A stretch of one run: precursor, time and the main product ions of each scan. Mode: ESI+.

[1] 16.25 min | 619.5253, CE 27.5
264.269:1.000
265.273:0.846
282.280:0.175
619.531:0.127
283.284:0.107
252.268:0.098
253.272:0.085
91.950:0.046
250.254:0.037
251.257:0.033
355.379:0.025
236.902:0.022
262.108:0.022
57.070:0.020
69.070:0.019
244.926:0.019
99.985:0.017
71.086:0.016
85.102:0.016
60.045:0.015
61.045:0.015
55.956:0.014

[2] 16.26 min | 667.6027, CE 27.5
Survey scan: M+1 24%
91.953:1.000
91.947:0.624
445.055:0.326
163.159:0.321
571.453:0.310
207.159:0.290
227.261:0.276

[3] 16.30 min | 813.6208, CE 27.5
184.074:1.000
86.097:0.035
91.954:0.021
104.107:0.018
125.000:0.016
91.948:0.012
60.081:0.012
185.078:0.011

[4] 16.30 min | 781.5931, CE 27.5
264.269:1.000
265.273:0.627
252.270:0.105
282.280:0.079
250.254:0.065
253.273:0.059
283.284:0.054
251.257:0.038
603.630:0.033
601.613:0.024
164.008:0.019
120.967:0.017
91.954:0.016
95.086:0.016
71.086:0.013
354.375:0.013
97.101:0.013
619.626:0.012
60.045:0.012
123.117:0.012
355.375:0.012
91.949:0.012

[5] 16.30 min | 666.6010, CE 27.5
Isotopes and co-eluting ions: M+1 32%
91.950:1.000
60.045:0.547
300.293:0.325
282.280:0.313
355.667:0.313
124.004:0.299
94.864:0.264
53.911:0.211
52.056:0.208

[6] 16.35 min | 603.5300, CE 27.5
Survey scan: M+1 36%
603.535:1.000
91.955:0.303
91.949:0.268
263.152:0.178
279.271:0.161

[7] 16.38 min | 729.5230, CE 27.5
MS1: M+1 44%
661.540:1.000
439.380:0.345
461.361:0.289
91.950:0.158
183.175:0.093
411.349:0.056
105.127:0.055
265.032:0.054
219.081:0.053
90.977:0.052
91.955:0.046
85.998:0.045

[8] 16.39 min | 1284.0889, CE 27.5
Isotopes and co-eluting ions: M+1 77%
661.540:1.000
645.544:0.563
461.362:0.246
439.379:0.238
91.950:0.198
1198.535:0.088
91.970:0.062
95.086:0.058

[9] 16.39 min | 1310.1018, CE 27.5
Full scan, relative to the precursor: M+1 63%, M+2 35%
661.543:1.000
671.555:0.762
91.948:0.337
91.954:0.329
496.406:0.189
391.022:0.188
889.735:0.184
283.308:0.170
104.925:0.168

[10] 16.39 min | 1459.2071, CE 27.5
820.665:1.000
963.334:0.090
203.082:0.076
151.313:0.069

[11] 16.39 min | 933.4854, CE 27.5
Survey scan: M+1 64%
226.953:1.000
158.965:0.770
91.952:0.746
90.977:0.652
881.452:0.289
866.133:0.268
433.441:0.236
423.853:0.229
83.968:0.223

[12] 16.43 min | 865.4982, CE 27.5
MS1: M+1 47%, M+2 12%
91.954:1.000
484.989:0.519
158.965:0.476
753.791:0.389
448.448:0.358
99.997:0.351
249.969:0.349
136.848:0.306
124.898:0.299
82.887:0.298

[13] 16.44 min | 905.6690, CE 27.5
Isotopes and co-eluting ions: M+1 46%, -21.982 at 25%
654.618:1.000
778.611:0.528
837.675:0.245
86.097:0.239
184.074:0.232
146.982:0.151
91.954:0.137
788.464:0.097
375.135:0.080
294.077:0.073

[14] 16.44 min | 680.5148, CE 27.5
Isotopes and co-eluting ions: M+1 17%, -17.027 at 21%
91.950:1.000
60.045:0.583
282.280:0.552
300.292:0.430
662.644:0.385
264.271:0.370
584.178:0.292
477.419:0.292
341.418:0.273
221.744:0.271
68.994:0.224
60.950:0.221

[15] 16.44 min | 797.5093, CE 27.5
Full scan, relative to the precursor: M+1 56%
91.952:1.000
184.074:0.922
779.742:0.360
222.082:0.340
152.109:0.328
232.094:0.310

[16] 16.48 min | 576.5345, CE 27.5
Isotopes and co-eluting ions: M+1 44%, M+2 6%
91.950:1.000
105.384:0.220
74.664:0.217
117.495:0.212
123.420:0.201
64.347:0.195
69.719:0.176
52.991:0.165
50.728:0.163

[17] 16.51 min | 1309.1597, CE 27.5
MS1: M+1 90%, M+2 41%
670.613:1.000
661.539:0.092
461.363:0.016
439.381:0.012
91.953:0.011

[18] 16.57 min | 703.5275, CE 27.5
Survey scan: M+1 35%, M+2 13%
91.953:1.000
184.074:0.816
91.948:0.529
662.539:0.432
94.942:0.368
635.371:0.341
111.023:0.272
170.084:0.272

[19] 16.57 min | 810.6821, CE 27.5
184.074:1.000
264.269:0.794
252.269:0.165
146.983:0.082
630.620:0.075
282.281:0.074
86.097:0.066
91.948:0.060
91.954:0.059
585.361:0.041
95.086:0.036
97.102:0.034
419.355:0.034
337.275:0.034
727.862:0.032
521.384:0.031
86.968:0.031
67.055:0.030
555.792:0.027
81.070:0.026

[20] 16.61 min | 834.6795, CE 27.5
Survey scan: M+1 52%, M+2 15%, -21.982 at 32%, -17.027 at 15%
834.682:1.000
184.074:0.257
91.951:0.121
752.652:0.036
393.032:0.031
173.946:0.031
531.908:0.029
597.360:0.027

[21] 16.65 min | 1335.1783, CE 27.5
644.599:1.000
645.601:0.938
671.616:0.777
714.569:0.633
713.566:0.520
670.611:0.512
687.559:0.166
486.747:0.144
543.432:0.135
149.813:0.127
188.827:0.124
199.073:0.118
520.659:0.116
406.151:0.115
398.928:0.114

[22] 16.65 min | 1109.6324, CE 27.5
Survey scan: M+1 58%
778.611:1.000
654.618:0.972
837.688:0.557
86.097:0.205
91.948:0.140
91.954:0.138
146.982:0.104
321.191:0.080
78.995:0.075
150.972:0.070
89.025:0.065

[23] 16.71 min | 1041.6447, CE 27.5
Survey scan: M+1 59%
654.618:1.000
778.612:0.931
837.688:0.348
86.097:0.174
91.950:0.108
146.982:0.088
654.513:0.058
847.986:0.039
929.616:0.036
790.051:0.032
142.073:0.027

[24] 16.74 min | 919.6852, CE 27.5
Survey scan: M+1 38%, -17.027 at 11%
654.618:1.000
184.074:0.705
778.612:0.638
91.952:0.284
86.097:0.240
837.683:0.224
146.982:0.135
716.963:0.086
704.832:0.076
581.193:0.072
313.072:0.069
831.693:0.069
529.699:0.067
611.056:0.064
712.265:0.064
225.230:0.063
260.291:0.062
103.031:0.050

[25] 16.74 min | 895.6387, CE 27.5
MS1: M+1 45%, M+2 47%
654.620:1.000
778.612:0.652
86.097:0.243
146.982:0.196
184.074:0.191
91.952:0.179
837.677:0.137
151.158:0.056
488.202:0.053
291.297:0.052
127.951:0.051
459.140:0.050
344.405:0.049
307.942:0.047
84.951:0.039

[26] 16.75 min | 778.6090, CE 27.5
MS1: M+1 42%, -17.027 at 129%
654.618:1.000
146.982:0.381
91.955:0.289
91.948:0.238
778.610:0.222
184.075:0.175
445.014:0.115
254.814:0.108
585.978:0.106
89.937:0.105
684.231:0.103
131.964:0.097
80.945:0.095

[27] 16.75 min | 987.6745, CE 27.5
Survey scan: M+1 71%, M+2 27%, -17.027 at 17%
654.620:1.000
778.613:0.601
91.953:0.283
86.097:0.240
184.074:0.165
837.679:0.153
91.947:0.150
146.982:0.140
108.941:0.084
109.945:0.081
78.911:0.075

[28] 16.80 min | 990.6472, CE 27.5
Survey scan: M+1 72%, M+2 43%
654.618:1.000
778.609:0.830
91.954:0.517
91.947:0.323
86.096:0.239
837.684:0.233
138.091:0.187
612.864:0.183
150.948:0.142
130.037:0.141
70.058:0.135

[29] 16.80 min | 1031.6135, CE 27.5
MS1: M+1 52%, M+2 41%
778.611:1.000
654.622:0.877
91.953:0.515
837.681:0.508
86.097:0.292
466.366:0.196
563.553:0.189
240.038:0.181
216.016:0.179
478.240:0.174

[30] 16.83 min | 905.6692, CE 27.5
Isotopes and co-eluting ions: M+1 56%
654.618:1.000
778.611:0.682
86.097:0.247
837.686:0.166
146.982:0.160
184.074:0.080
91.951:0.063
632.636:0.019
71.073:0.015
614.621:0.015
93.076:0.013

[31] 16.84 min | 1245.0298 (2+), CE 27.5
778.612:1.000
837.684:0.926
654.619:0.747
779.617:0.331
655.623:0.246
838.695:0.143
2212.532:0.099
1622.478:0.090
1773.367:0.089
823.954:0.089
1847.637:0.085
2136.485:0.081
873.129:0.068
337.915:0.061
226.247:0.061
385.256:0.061
276.028:0.053

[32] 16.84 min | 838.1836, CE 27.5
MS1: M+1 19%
654.618:1.000
86.097:0.362
655.622:0.329
146.982:0.324
778.612:0.304
779.613:0.125
91.952:0.061
614.620:0.034
71.073:0.024
778.476:0.021
226.791:0.018
495.656:0.017
446.187:0.016
407.824:0.016
106.043:0.014
109.136:0.014

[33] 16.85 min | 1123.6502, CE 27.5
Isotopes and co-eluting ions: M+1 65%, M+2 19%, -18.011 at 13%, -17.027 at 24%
654.615:1.000
778.614:0.811
91.949:0.502
837.676:0.447
91.956:0.216
86.097:0.175
986.329:0.169
342.981:0.159
789.964:0.143
166.064:0.142
605.955:0.137
834.679:0.136
666.567:0.132
154.942:0.129
130.991:0.121
158.831:0.120

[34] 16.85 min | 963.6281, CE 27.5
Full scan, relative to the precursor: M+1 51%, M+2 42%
654.617:1.000
778.607:0.945
91.952:0.650
184.074:0.327
959.261:0.213
146.982:0.194
127.873:0.189
211.140:0.183
86.097:0.177
221.254:0.168

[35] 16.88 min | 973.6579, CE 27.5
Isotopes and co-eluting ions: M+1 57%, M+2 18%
654.618:1.000
778.612:0.675
837.684:0.196
86.097:0.193
146.982:0.188
91.951:0.165
351.103:0.050
794.766:0.043
464.858:0.039
75.017:0.037
71.963:0.032

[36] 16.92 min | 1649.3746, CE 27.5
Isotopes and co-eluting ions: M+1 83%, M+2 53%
654.617:1.000
778.610:0.791
835.685:0.371
837.688:0.336
836.689:0.207
834.689:0.201
146.981:0.069
667.266:0.065
1046.016:0.064
680.244:0.063
480.069:0.059
335.656:0.052
200.735:0.047
233.790:0.044
168.853:0.043
211.759:0.039
158.989:0.035

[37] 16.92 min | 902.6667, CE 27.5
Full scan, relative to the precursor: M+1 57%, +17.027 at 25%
834.682:1.000
91.952:0.340
157.126:0.063
69.047:0.057

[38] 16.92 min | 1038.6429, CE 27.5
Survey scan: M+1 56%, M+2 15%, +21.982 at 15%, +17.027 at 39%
834.681:1.000
91.949:0.248
941.040:0.064
184.074:0.062
108.992:0.056
354.948:0.053

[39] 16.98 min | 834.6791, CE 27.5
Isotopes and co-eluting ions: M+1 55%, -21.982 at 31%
834.682:1.000
91.952:0.021
184.075:0.009
446.508:0.006
202.783:0.005

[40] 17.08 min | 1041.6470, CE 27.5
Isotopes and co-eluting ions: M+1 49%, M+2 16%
91.953:1.000
654.619:0.876
778.607:0.783
837.678:0.493
318.223:0.268
400.709:0.253

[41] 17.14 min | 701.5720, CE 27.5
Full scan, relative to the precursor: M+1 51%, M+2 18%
701.562:1.000
91.954:0.412
306.876:0.251
129.161:0.222

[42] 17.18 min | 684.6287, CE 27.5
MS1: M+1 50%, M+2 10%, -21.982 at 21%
684.630:1.000
91.951:0.153
84.883:0.034
52.000:0.030

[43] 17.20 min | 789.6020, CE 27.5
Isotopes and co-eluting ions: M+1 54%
184.074:1.000
789.603:0.324
439.379:0.130
185.078:0.130
589.425:0.129
91.951:0.129
183.175:0.068
461.360:0.062
567.438:0.057
351.232:0.052
95.086:0.046
109.101:0.045
663.966:0.037
468.700:0.037
698.073:0.036
150.163:0.030
250.146:0.029
55.978:0.028
101.943:0.028
63.056:0.027
58.953:0.024

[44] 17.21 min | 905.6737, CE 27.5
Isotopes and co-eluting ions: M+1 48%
654.617:1.000
778.606:0.562
91.951:0.410
146.983:0.202
86.097:0.199
184.074:0.170
837.679:0.156
639.016:0.108
177.997:0.087
245.089:0.082
157.850:0.081
199.926:0.077
178.012:0.076

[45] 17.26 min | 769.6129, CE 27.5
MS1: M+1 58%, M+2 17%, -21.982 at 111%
769.613:1.000
91.951:0.094
746.208:0.028
298.686:0.025
492.342:0.023

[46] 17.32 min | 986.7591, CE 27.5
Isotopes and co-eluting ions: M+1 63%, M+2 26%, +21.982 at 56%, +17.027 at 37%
282.280:1.000
91.953:0.132
254.247:0.059
475.260:0.050
791.673:0.050
324.960:0.048

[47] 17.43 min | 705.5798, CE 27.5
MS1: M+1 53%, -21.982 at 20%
91.952:1.000
705.582:0.854
434.800:0.256
622.264:0.219
221.989:0.207
334.772:0.195
62.980:0.175
66.963:0.156

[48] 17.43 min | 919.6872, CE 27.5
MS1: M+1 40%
668.635:1.000
792.626:0.702
91.952:0.483
86.097:0.309
146.982:0.248
851.696:0.231
452.700:0.114
339.687:0.101
257.150:0.094
246.185:0.085
94.026:0.078

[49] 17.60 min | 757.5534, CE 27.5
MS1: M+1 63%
689.571:1.000
489.394:0.249
467.412:0.221
439.380:0.165
90.977:0.111
461.362:0.110
91.950:0.091
183.175:0.056
109.102:0.051
95.086:0.047
336.384:0.032
71.086:0.030
522.537:0.028
111.040:0.028
57.071:0.027
703.651:0.027
107.116:0.026

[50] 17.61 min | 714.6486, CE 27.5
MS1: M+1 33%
91.949:1.000
552.299:0.305
137.923:0.291
123.901:0.286
58.937:0.229

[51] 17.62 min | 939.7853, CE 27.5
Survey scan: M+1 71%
184.074:1.000
91.954:0.171
91.948:0.086
125.000:0.069
928.353:0.060
650.773:0.058
786.741:0.057
86.097:0.051
466.219:0.047
69.889:0.046
213.236:0.045

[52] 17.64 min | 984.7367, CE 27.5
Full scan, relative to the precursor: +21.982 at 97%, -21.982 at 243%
120.967:1.000
91.955:0.726
402.240:0.698
91.949:0.689
703.475:0.514
184.076:0.398
605.488:0.312
663.948:0.294

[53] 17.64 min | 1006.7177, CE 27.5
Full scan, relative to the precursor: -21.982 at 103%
1006.723:1.000
91.953:0.506
420.736:0.218
837.290:0.188
643.931:0.187
215.896:0.181

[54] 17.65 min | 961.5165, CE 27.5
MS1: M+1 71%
226.952:1.000
158.965:0.955
90.977:0.821
91.954:0.233
304.687:0.117
175.996:0.115
346.061:0.113
202.166:0.111
131.069:0.111
355.220:0.110

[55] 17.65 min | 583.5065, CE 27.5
91.953:1.000
256.848:0.413
279.268:0.410
133.102:0.395
495.354:0.384
102.969:0.349
81.071:0.333

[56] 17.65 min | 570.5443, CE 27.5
91.950:1.000
570.544:0.556
57.070:0.540
81.070:0.516
95.086:0.497
163.808:0.356
83.086:0.331
290.845:0.317
263.718:0.315
89.060:0.315
396.776:0.312
478.170:0.311
78.012:0.286
97.102:0.285
76.092:0.266

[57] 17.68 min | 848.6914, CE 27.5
848.698:1.000
91.952:0.746
184.074:0.247
753.988:0.210
376.053:0.205
155.932:0.189
148.962:0.183
214.158:0.183
69.101:0.182
364.195:0.181
74.882:0.176
331.027:0.173

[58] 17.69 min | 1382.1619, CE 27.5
715.587:1.000
689.571:0.468
515.408:0.106
493.428:0.099
461.362:0.097
439.380:0.090
467.411:0.083
489.391:0.079
433.329:0.063
411.347:0.062
543.440:0.049
521.460:0.039
183.175:0.030
109.102:0.020
495.440:0.011
155.144:0.010

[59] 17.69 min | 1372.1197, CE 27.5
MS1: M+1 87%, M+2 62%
615.643:1.000
1215.672:0.801
788.578:0.721
995.161:0.707

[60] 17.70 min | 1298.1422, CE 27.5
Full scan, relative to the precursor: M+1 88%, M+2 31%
689.573:1.000
631.563:0.845
91.952:0.374
715.584:0.274
489.390:0.154
403.115:0.112
788.290:0.107
576.830:0.104
358.030:0.104
1106.269:0.104
219.811:0.103
523.420:0.102
274.222:0.100
266.978:0.100
243.201:0.096
558.411:0.095
91.946:0.093
194.054:0.093
407.140:0.089
101.887:0.085

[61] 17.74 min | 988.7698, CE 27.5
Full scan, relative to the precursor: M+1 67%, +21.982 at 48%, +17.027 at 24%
282.280:1.000
308.295:0.920
91.951:0.577
184.075:0.156
842.907:0.128
436.748:0.128
280.265:0.120
363.294:0.114
531.358:0.113
263.325:0.110
265.220:0.109

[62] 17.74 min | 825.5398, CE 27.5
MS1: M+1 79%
91.954:1.000
91.948:0.780
430.980:0.484
77.113:0.380

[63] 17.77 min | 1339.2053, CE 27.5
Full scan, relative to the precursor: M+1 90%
672.628:1.000
689.566:0.216
183.809:0.064
762.946:0.061
111.075:0.061
223.071:0.058
560.484:0.057
114.001:0.049

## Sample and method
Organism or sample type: Mus musculus
Mass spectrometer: Thermo Q Exactive Orbitrap
Sample: treatment: dimethyl fumarate; material: blood plasma; medium: linoleic acid-enriched diet; diet: LA; chromatography: Reversed phase; Thermo Acclaim C30 (150 x 2.1mm,3um); sample source: Plasma
Study: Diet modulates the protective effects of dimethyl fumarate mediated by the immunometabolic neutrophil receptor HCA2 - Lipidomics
